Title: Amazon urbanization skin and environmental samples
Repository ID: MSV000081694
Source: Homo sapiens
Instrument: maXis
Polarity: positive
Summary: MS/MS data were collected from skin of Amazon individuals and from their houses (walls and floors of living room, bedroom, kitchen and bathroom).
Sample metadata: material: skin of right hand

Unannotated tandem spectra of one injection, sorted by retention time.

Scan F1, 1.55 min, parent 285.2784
    ProductMz    I(rel) (%)
---------------------------
     100.0781            20
     116.0939            19
     127.1466            20
     135.1025            37
     157.0856            36
     164.1192            21
     169.1233            23
     224.0981            19
     269.2479            20
     285.2748           100

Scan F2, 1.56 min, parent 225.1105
    ProductMz    I(rel) (%)
---------------------------
      90.0541            36
     107.0470            40
     125.0939            37
     127.1121            37
     167.1461            38
     181.9060            40
     189.1413            36
     207.0965            38
     209.1460            42
     225.1094           100

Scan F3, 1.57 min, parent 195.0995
    ProductMz    I(rel) (%)
---------------------------
     126.9463            16
     133.0855            29
     134.0381            18
     135.0996           100
     136.1070            30
     143.0462            17
     147.0399            18
     151.1032            16
     167.0844            17
     193.0190            16

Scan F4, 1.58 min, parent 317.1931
    ProductMz    I(rel) (%)
---------------------------
      85.1037            31
      92.0593            27
     150.0371            22
     157.0843           100
     180.0872            20
     183.1002            39
     234.9914            29
     251.0340            23
     275.1288            21
     315.1749            24

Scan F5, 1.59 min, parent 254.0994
    ProductMz    I(rel) (%)
---------------------------
      95.0242            60
     109.0993            60
     118.0277            66
     123.0808            58
     139.0543            66
     171.0342            56
     172.0924           100
     193.1129            58
     199.0929            64
     235.1073            81

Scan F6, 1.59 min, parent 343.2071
    ProductMz    I(rel) (%)
---------------------------
     157.0821            42
     183.0984           100
     202.0973            23
     209.0149            24
     209.0811            19
     217.0320            17
     224.0884            18
     264.1311            18
     281.1333            19
     301.1527            17

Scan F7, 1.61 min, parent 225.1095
    ProductMz    I(rel) (%)
---------------------------
      90.0579            21
     118.0342            23
     141.0582            22
     142.9702            19
     151.1099            31
     154.0794            25
     157.0852            20
     161.0688            25
     213.0119            23
     225.1119           100

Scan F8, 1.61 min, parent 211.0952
    ProductMz    I(rel) (%)
---------------------------
      89.0607            61
     126.9501            75
     130.0880            65
     133.1053            64
     137.0913            54
     167.1127            51
     177.0877            59
     195.0617            53
     201.0473            57
     211.0953           100

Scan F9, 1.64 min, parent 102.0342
    ProductMz    I(rel) (%)
---------------------------
      79.0201           100
      79.0476            24
      80.0120            64
      84.9607            61
      88.0253            78
      93.9883            11

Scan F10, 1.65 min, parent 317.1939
    ProductMz    I(rel) (%)
---------------------------
     121.0972            26
     131.0627            15
     157.0836           100
     183.1006            40
     204.0920            19
     211.0637            16
     256.1184            15
     257.0643            15
     259.0092            16
     276.0762            18

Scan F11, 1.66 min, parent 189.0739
    ProductMz    I(rel) (%)
---------------------------
     100.9711            59
     143.1105            59
     144.0801            68
     145.0889            59
     146.0601            99
     147.9744            60
     153.0524            86
     155.1117            59
     167.9826            79
     189.0699           100

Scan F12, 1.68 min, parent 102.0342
    ProductMz    I(rel) (%)
---------------------------
      79.0191           100
      88.0251            54
      88.0728             9
      91.0285            20
